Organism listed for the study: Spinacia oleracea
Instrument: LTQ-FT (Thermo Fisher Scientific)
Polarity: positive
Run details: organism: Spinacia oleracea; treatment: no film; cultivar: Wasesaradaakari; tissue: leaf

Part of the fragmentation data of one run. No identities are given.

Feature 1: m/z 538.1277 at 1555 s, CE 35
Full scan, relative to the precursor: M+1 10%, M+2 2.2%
362.1281=100 361.1701=77

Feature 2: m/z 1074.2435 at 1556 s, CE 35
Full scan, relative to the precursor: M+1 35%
912.3584=100 595.3298=98 567.9900=37 538.2789=36

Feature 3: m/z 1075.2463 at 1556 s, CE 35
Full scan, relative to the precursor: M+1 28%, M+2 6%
1057.5034=82 1016.9363=47 944.4122=64 857.2750=94 707.2549=100

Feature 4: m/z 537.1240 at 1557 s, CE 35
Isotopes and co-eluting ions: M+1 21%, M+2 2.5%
361.0742=100

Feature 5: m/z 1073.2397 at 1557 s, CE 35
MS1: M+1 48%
897.4084=100

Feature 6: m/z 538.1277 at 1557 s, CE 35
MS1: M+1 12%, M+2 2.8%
362.1364=98 361.1564=100

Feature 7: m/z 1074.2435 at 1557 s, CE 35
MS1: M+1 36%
1056.4255=56 797.8337=20 645.8254=28 538.9276=100 394.8874=34

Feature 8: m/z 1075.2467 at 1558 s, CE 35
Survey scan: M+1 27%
1014.2634=100 944.5647=45 912.2720=37 731.1046=40

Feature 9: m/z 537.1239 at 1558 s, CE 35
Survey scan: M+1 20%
361.1139=100

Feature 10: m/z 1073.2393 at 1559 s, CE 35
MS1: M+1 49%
829.5911=100

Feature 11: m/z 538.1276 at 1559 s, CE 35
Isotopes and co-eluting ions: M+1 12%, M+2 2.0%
362.0945=100 361.1085=95

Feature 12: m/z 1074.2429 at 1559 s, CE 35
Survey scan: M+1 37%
1020.3005=18 994.9073=100 959.6763=40 955.7966=15

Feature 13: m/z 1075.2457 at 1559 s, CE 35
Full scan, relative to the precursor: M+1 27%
1056.4343=52 1000.9539=39 952.3571=55 899.2588=67 829.3136=100

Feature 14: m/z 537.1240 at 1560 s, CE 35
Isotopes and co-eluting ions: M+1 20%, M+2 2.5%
361.0793=100

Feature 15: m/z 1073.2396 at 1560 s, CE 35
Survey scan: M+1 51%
1054.6932=100

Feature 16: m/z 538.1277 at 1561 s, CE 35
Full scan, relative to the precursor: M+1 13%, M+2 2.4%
362.1124=93 361.1388=100

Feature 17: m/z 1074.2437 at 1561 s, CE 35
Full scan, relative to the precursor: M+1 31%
892.2621=50 868.3099=40 749.6973=100 745.4719=100 523.8537=99 394.3454=95

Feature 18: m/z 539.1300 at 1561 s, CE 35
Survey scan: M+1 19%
363.2041=65 362.1096=100 361.1609=56

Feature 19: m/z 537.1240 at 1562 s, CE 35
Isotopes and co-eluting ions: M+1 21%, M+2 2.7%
361.1242=100

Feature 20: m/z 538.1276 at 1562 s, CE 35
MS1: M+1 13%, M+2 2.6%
362.0425=100 361.0881=92

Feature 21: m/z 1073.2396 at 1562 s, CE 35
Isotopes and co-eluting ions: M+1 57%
1055.4841=31 1041.1428=100 853.2894=78 703.0367=17 529.2803=31 422.4338=24

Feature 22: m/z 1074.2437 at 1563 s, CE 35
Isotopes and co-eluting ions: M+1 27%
1048.3036=20 1046.0254=100 1042.2908=39 1020.9248=52 960.6638=16 915.3807=17 898.3956=15 897.6014=6 893.8510=14 638.3179=7

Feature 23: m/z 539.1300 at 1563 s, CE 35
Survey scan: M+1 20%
363.1364=88 362.1106=100 361.1242=64

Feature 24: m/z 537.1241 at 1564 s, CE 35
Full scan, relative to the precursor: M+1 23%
361.0997=100

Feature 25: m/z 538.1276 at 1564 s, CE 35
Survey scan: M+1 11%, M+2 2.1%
362.1208=100 361.1581=62

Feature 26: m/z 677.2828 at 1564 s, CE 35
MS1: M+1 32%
659.3180=100 645.3407=36 644.7136=83 627.2965=53 615.6251=82 600.1255=16 584.3380=35 575.0958=9 546.1558=20 531.1852=9 530.3660=24 522.0912=58 515.7891=33 500.1130=28 494.2036=19 492.1403=22 488.3649=24 462.4150=32 459.3630=10 444.5036=11 425.0701=11 345.8240=17 309.2103=9 264.0597=9

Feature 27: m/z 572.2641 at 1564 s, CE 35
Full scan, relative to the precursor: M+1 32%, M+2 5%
554.2358=17 497.1841=4 443.1534=100 425.1967=5 340.0635=13 331.1693=5 265.1674=16 247.1927=9 179.1489=6

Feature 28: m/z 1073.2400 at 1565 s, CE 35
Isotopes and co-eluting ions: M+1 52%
1055.1008=43 975.4565=61 974.1409=33 896.2499=100 798.2991=12 684.7565=18 630.5679=24 551.4108=24 472.2203=39 454.3352=14

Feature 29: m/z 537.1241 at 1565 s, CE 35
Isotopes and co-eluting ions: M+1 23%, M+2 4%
361.0757=100

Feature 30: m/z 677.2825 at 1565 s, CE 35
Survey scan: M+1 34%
659.1442=100 650.2546=7 649.5510=16 647.0068=7 645.5535=9 641.0585=14 631.3506=7 628.8033=11 627.2472=43 609.2468=6 607.1315=10 604.8176=10 601.4314=9 574.6426=60 553.2700=22 547.2014=9 534.1135=13 520.0499=8 515.3649=25 514.2916=19 506.0312=7 491.0600=15 462.3570=7 423.1987=7 393.1253=20 373.1092=19 357.1666=7 317.1268=6

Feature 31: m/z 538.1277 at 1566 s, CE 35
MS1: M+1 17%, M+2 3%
362.0970=100 361.1398=90

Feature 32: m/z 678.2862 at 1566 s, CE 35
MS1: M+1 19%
666.3134=16 663.6545=10 660.1839=100 659.2652=6 655.6450=97 646.3391=20 642.2076=7 637.1853=31 628.1761=21 603.6096=26 583.5241=16 574.0622=12 561.4312=43 550.6091=5 520.1586=4 514.7566=22 499.9669=19 496.0901=11 485.6709=5 475.2997=23 456.9481=7 454.8867=19 452.4438=14 422.3669=7 302.1494=7 277.0762=12 225.1585=14

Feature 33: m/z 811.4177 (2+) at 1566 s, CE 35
1222.4618=9 1221.5564=10 1166.4971=5 1165.5332=16 1164.4408=15 1066.4442=8 1065.4954=8 994.3370=4 793.9411=6 793.0844=7 789.1196=5 788.2144=19 737.4924=18 736.6215=100 727.6556=5 723.5399=4 722.6872=20 681.5057=5 680.4781=54 679.7594=28 666.9190=5 666.1559=19

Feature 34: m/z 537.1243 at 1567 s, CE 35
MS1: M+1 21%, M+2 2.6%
361.1103=100

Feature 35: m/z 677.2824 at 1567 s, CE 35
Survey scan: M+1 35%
659.6899=6 659.0881=100 645.2343=100 640.9794=18 633.1321=11 627.1219=50 619.2871=12 615.1000=19 605.1101=7 601.1221=8 587.3939=9 585.4521=11 577.3920=5 567.2002=16 522.2480=18 514.2635=5 506.4000=5 501.1904=17 499.1732=16 496.4862=14 433.0178=11 429.1343=6 403.3126=4 401.3749=7 337.2305=5 313.7711=5 271.9199=9

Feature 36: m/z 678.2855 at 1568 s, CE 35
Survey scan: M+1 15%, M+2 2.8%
659.9564=100 652.5753=22 646.1179=29 642.5523=5 632.3317=9 630.5999=41 628.2607=36 627.0742=23 619.1623=17 617.8419=14 612.8661=5 591.8164=22 584.1580=12 582.2270=8 564.3718=11 537.1779=6 535.2872=14 515.2354=19 512.9941=10 490.1814=28 486.1341=10 480.8228=18 446.0976=5 430.4418=9 428.9781=15 387.9526=6 347.2221=16 236.2752=7

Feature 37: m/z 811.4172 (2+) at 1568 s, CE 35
1222.5355=10 1221.5197=9 1166.5199=4 1165.4514=16 1164.4772=19 1066.3822=6 1065.3916=9 994.3704=4 794.0348=5 793.1667=9 788.0924=18 737.3928=21 736.5716=100 727.7283=5 723.0643=11 722.3110=11 681.0024=11 680.0329=83 666.9056=5 666.0811=26

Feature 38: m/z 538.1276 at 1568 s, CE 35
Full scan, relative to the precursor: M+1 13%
362.0555=76 361.0867=100

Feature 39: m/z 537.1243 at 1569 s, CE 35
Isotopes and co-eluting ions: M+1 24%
361.1317=100

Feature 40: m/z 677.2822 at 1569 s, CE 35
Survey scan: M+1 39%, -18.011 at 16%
659.7172=23 658.9979=92 645.2088=100 641.1395=15 634.0966=8 627.1057=49 621.3123=6 615.3134=19 613.4070=6 571.1978=9 552.0777=9 546.3145=5 539.8766=11 522.0740=5 520.1179=13 500.9442=12 500.2314=14 488.1996=8 487.0109=4 485.1969=5 464.1436=5 457.1038=4 429.1921=5 328.1788=5 311.2579=9 303.2085=25 299.1737=16 289.3271=4

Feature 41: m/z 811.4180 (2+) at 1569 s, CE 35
1223.5184=5 1222.4861=15 1221.3990=13 1166.5059=7 1165.5021=18 1164.4838=26 1066.4573=9 1065.3959=14 995.4033=5 994.4113=8 793.8232=5 793.1144=10 788.4453=16 787.7678=10 736.9572=100 736.2780=59 728.3314=5 727.6723=8 723.4023=5 722.5927=24 680.4652=56 679.7899=58 667.0182=6 666.0679=33 538.1484=4 308.2496=4

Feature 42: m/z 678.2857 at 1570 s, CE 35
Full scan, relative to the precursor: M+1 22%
664.4992=23 660.0854=100 659.4057=28 655.4733=9 646.1874=57 645.1961=11 641.9553=25 628.1427=50 622.3813=11 615.5458=8 609.9214=19 608.7949=8 597.4581=13 574.8259=8 536.7490=7 523.0760=6 518.0129=34 512.8947=9 502.4110=8 446.9064=19 444.1227=6 433.9259=18 375.9967=11 367.8543=5 347.1129=5 317.3069=7 302.8370=17 229.0479=5

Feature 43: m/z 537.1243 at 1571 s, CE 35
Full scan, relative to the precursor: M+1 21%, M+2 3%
361.1029=100

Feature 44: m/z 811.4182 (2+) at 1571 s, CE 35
1223.4985=5 1222.4845=14 1221.5145=17 1166.3899=7 1165.4050=22 1164.4541=32 1066.4536=10 1065.4805=14 995.3583=5 994.3852=7 793.8165=7 793.0739=13 788.4814=18 787.8553=14 736.9611=100 736.3138=96 727.7573=10 723.5030=5 722.6544=33 680.4467=69 679.7418=57 666.9838=7 666.0958=33 308.2694=5

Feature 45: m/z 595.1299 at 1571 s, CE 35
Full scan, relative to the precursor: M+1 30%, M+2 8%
347.1096=100

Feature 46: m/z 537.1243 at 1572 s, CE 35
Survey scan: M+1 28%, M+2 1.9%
361.1503=100

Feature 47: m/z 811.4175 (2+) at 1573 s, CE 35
1222.4565=9 1221.4712=11 1165.4841=15 1164.4454=21 1066.4292=5 1065.4229=11 994.3818=5 793.4512=6 788.0070=19 737.4438=12 736.5321=100 727.5604=8 723.0232=14 722.3251=9 680.9815=9 680.0496=67 666.0705=23

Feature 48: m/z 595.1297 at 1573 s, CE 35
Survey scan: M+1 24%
347.0637=100

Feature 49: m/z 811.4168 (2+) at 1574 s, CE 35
1222.5120=12 1221.5823=11 1166.5254=5 1165.5144=20 1164.4703=24 1066.4230=8 1065.4060=11 793.4854=13 789.0027=6 788.1559=20 780.1064=5 736.9778=100 736.2436=49 727.6754=10 723.5787=5 722.6122=23 680.9532=15 680.0757=93 666.4774=17 665.8107=11 308.2687=4

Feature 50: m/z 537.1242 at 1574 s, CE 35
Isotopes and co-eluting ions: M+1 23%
361.1242=100

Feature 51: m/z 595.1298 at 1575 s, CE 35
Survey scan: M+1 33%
347.0760=100
